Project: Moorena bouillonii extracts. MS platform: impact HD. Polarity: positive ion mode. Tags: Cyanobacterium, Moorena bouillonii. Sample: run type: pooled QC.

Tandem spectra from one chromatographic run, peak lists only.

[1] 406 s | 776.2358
73.0123 4
167.0339 6
223.0455 22
225.0269 12
237.0900 5
266.9876 6
267.1068 4
281.0403 16
282.0415 4
284.8027 5
284.9964 17
286.0021 5
297.0734 9
298.0727 6
299.0500 33
300.0509 11
301.0480 6
302.0488 4
341.0089 11
355.0616 100
356.0606 46
357.0589 23
359.0190 28
360.0189 6
361.0178 10
371.0945 32
372.0947 23
373.0813 6
374.0898 7
415.0330 14
429.0823 21
430.0857 11
431.0790 8
445.1116 6
503.1069 4
773.6261 4

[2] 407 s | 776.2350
73.0117 6
149.0222 5
167.0328 13
184.0552 4
223.0483 25
224.0505 5
225.0288 13
239.0783 6
266.9892 5
281.0399 10
282.0370 5
284.9998 22
285.9973 9
297.0700 6
298.0760 6
299.0507 43
300.0500 16
301.0504 11
303.0098 6
341.0089 16
355.0618 100
356.0611 40
357.0580 23
358.0562 3
359.0208 46
360.0186 13
361.0232 9
371.0924 35
372.0972 17
373.0911 8
415.0293 4
416.0264 3
429.0829 30
430.0822 14
431.0868 6
445.1145 11

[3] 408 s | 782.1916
167.0353 3
223.0431 6
224.0484 4
225.0399 5
286.0029 4
287.0012 5
299.0491 7
300.0488 5
301.0482 5
302.0552 5
355.0603 7
356.0652 8
357.0603 18
358.0627 8
359.0224 4
359.0610 3
360.0210 6
361.0208 9
362.0161 3
373.0893 5
374.0930 4
430.0792 3
780.6570 3
782.1924 100

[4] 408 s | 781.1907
147.0388 3
149.0209 3
167.0335 3
223.0460 15
224.0459 3
225.0462 4
268.9846 3
281.0357 2
284.9958 10
285.9968 4
286.9968 4
287.9976 3
299.0509 10
300.0491 6
301.0481 9
341.0094 3
342.0083 2
343.0035 2
355.0606 21
356.0611 14
357.0594 19
358.0608 10
359.0151 9
359.0578 2
360.0216 8
361.0215 6
371.0992 3
372.0870 3
373.0892 6
374.0871 3
375.0829 2
430.0800 4
431.0855 3
432.0835 2
447.1096 3
781.1901 100

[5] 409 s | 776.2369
73.0149 6
149.0213 12
167.0334 10
207.0134 4
223.0470 31
224.0497 8
225.0276 15
226.0235 4
266.9850 7
281.0393 12
284.9974 22
285.9984 8
286.9959 4
297.0704 12
298.0720 4
299.0505 51
300.0523 16
301.0486 9
303.0077 4
341.0092 11
342.0139 4
355.0609 100
356.0627 36
357.0613 22
358.0591 4
359.0208 41
360.0201 15
361.0160 9
371.0929 36
372.0918 11
373.0897 11
415.0388 5
429.0828 22
430.0859 15
431.0783 8
445.1154 8

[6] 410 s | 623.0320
289.9318 5
290.9153 3
291.9272 3
331.9444 9
351.9517 7
353.9478 3
393.9644 18
413.9709 12
415.9669 9
455.9839 16
457.9786 5
475.9901 18
477.9856 31
478.9835 4
540.0043 80
541.0083 10
558.0149 26
559.0172 4
623.0319 100

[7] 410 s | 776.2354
123.0140 5
149.0226 13
167.0355 17
184.8710 4
223.0471 43
225.0279 16
266.9892 5
281.0370 12
284.9987 24
286.9911 9
297.0688 13
298.0682 4
299.0505 50
300.0511 14
301.0525 9
303.0104 5
341.0074 8
342.0072 4
355.0619 100
356.0623 37
357.0603 16
358.0669 8
359.0214 36
360.0258 14
361.0141 9
371.0938 42
372.0959 17
373.0872 13
415.0331 6
416.0296 4
429.0833 27
430.0816 12
431.0837 7
445.1105 11
503.1107 4
774.6185 4

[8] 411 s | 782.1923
102.0458 7
123.0144 9
238.1302 7
284.8014 12
301.0506 9
355.0641 8
356.0596 10
357.0543 10
358.0662 8
361.0208 12
371.0849 7
782.1948 100

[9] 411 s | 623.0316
269.9241 4
289.9310 6
290.9149 4
329.9498 3
331.9445 10
333.9412 4
351.9509 6
353.9462 4
393.9634 17
413.9709 11
415.9662 11
455.9838 14
457.9790 4
475.9890 16
477.9857 31
540.0039 77
541.0066 9
558.0156 24
559.0167 3
623.0317 100

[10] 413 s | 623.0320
269.9240 4
287.9347 3
289.9303 6
290.9163 3
291.9272 4
331.9435 10
351.9527 8
373.9584 4
393.9640 18
395.9612 4
413.9715 10
415.9664 11
455.9822 14
457.9798 5
475.9899 19
477.9858 29
478.9846 4
540.0040 81
541.0065 9
558.0156 29
623.0315 100

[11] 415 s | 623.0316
289.9311 7
290.9159 3
291.9266 3
329.9494 4
331.9440 9
333.9402 3
351.9507 6
353.9474 4
393.9637 19
395.9588 3
413.9703 12
415.9662 11
455.9829 16
457.9790 5
475.9894 19
477.9851 31
478.9861 4
540.0035 83
541.0073 8
558.0156 28
623.0310 100

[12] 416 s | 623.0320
269.9232 4
289.9315 6
290.9149 4
331.9448 10
351.9514 8
353.9462 4
393.9638 17
413.9716 11
415.9671 11
455.9832 16
457.9794 5
475.9900 17
477.9856 31
478.9862 5
540.0042 81
541.0062 10
558.0156 27
559.0189 3
623.0322 100

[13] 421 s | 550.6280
123.0152 4
123.0896 4
124.0193 5
249.1035 5
265.0903 4
493.9991 4
550.6263 100

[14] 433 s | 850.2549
149.0238 8
167.0350 4
223.0473 12
224.0464 5
225.0291 11
239.0812 5
281.0415 8
284.9954 17
285.9957 7
297.0706 7
299.0526 34
300.0542 6
301.0487 7
341.0096 6
355.0614 100
356.0628 30
357.0578 14
358.0564 4
359.0200 23
360.0208 16
361.0185 5
369.1110 3
371.0931 38
372.0929 15
373.0926 8
374.0853 4
415.0296 4
429.0828 21
430.0884 12
431.0793 8
432.0937 4
445.1134 13
446.1164 3
447.1089 3

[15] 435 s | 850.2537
147.0406 3
149.0200 3
167.0354 4
221.0713 3
222.0692 3
223.0474 24
224.0484 3
225.0271 3
239.0788 5
266.9840 4
281.0405 7
284.9978 10
285.9973 5
297.0694 12
299.0509 32
300.0487 7
301.0547 6
341.0119 8
342.0145 3
355.0609 100
356.0627 33
357.0603 19
359.0201 29
360.0217 13
361.0226 6
362.0134 4
371.0933 36
372.0950 14
373.0901 9
415.0284 6
429.0833 25
430.0835 12
431.0807 4
445.1155 14
446.1119 5
503.1064 4

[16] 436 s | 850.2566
149.0204 4
167.0349 6
221.0674 2
223.0464 18
224.0480 3
225.0290 7
239.0813 3
266.9853 4
281.0368 8
284.9970 17
285.9983 4
297.0699 6
299.0502 31
300.0522 7
301.0461 3
303.0078 4
341.0086 7
342.0099 3
355.0617 100
356.0617 30
357.0590 17
358.0594 5
359.0205 31
360.0199 9
361.0196 6
371.0938 41
372.0935 8
373.0886 9
415.0329 3
429.0821 23
430.0827 10
431.0785 5
445.1174 13
446.1172 6
447.1087 4
503.1071 3

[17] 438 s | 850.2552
73.0132 4
91.0251 3
149.0216 4
167.0352 6
223.0484 20
224.0464 5
225.0267 4
239.0797 3
266.9890 4
281.0389 9
282.0379 4
284.9967 12
285.9944 3
297.0756 4
299.0500 24
300.0522 8
301.0479 4
341.0076 12
355.0612 100
356.0634 31
357.0615 16
358.0595 4
359.0211 29
360.0212 11
361.0168 6
371.0932 29
372.0933 9
373.0864 11
374.0813 3
415.0309 3
429.0849 26
430.0848 9
431.0824 9
445.1160 9
447.1103 4
503.1000 3

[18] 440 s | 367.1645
123.0136 86
197.0608 100
237.0960 92
307.1476 75
309.1580 76
337.1211 85
365.1845 96

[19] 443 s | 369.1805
165.0303 55
183.0421 91
209.0603 100
237.0911 67
281.0854 61
367.1576 80
369.1778 67

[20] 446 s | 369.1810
123.0159 100
163.0503 28
179.0845 39
181.0630 33
183.0393 38
279.1432 46
281.1244 31
284.9964 41
311.0986 33
324.3137 30
367.1634 33
369.1844 47

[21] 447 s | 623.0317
269.9225 4
287.9362 4
289.9322 5
290.9170 3
291.9273 4
331.9451 10
333.9415 4
351.9512 6
353.9469 4
393.9643 21
413.9711 10
415.9673 11
455.9825 17
457.9773 6
475.9901 18
477.9853 31
478.9858 4
540.0035 81
541.0075 10
558.0155 27
623.0317 100

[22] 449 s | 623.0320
269.9241 4
289.9315 6
290.9147 3
291.9288 4
329.9479 4
331.9444 11
351.9519 7
353.9484 5
393.9635 18
395.9616 4
413.9710 12
415.9674 13
455.9823 15
457.9783 5
475.9891 17
477.9857 29
478.9847 5
540.0040 88
541.0065 9
558.0149 28
559.0150 4
623.0320 100

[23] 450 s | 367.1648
123.0191 60
137.0732 39
180.0583 44
183.0438 84
209.0589 49
237.0932 80
293.1316 48
295.1400 49
307.1420 62
309.1578 62
365.1537 81
365.1872 70
367.1651 100

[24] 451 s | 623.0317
287.9350 4
289.9318 6
291.9269 4
331.9441 10
333.9401 4
351.9506 8
353.9464 4
393.9635 19
413.9703 11
415.9673 12
455.9836 15
457.9786 5
475.9895 19
477.9858 28
478.9813 4
540.0040 81
541.0085 10
558.0153 28
623.0316 100

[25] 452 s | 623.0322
125.9655 3
269.9232 4
287.9364 4
289.9323 7
290.9146 4
329.9486 4
331.9442 10
333.9424 4
351.9532 8
353.9467 4
373.9555 3
393.9644 21
395.9635 3
413.9705 15
415.9675 12
455.9851 16
457.9795 5
475.9899 19
477.9849 35
478.9835 4
540.0036 87
541.0068 11
558.0145 26
559.0177 4
623.0321 100

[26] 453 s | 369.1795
123.0145 100
165.0667 32
181.0654 45
183.0426 28
195.0782 29
209.0608 40
221.0606 29
223.0759 38
237.0942 58
309.1197 34
324.3138 32
367.2008 27

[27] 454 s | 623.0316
269.9242 4
287.9352 4
289.9324 6
290.9172 4
331.9444 9
333.9427 3
351.9513 8
353.9467 4
373.9570 4
393.9647 20
395.9596 4
413.9716 14
415.9655 12
455.9825 18
457.9791 6
475.9895 19
477.9849 33
540.0040 86
541.0063 9
558.0157 27
623.0318 100

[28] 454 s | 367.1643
123.0169 82
179.0464 38
179.0849 50
181.0619 100
183.0416 40
193.0658 42
237.0957 90
284.2803 67
295.1479 56
307.1373 65
365.1485 94
365.1889 46
367.1659 66

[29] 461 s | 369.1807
123.0155 65
123.0538 49
165.0345 39
179.0507 59
181.0638 72
183.0440 76
197.0599 44
209.0597 68
237.0947 100
249.1000 38
309.1534 44
367.1645 66
369.1794 66

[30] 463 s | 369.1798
123.0156 88
123.0553 44
139.0480 61
177.0731 43
179.0854 46
209.0607 79
221.0988 49
223.0775 82
237.0961 100
265.0968 48
367.1658 56
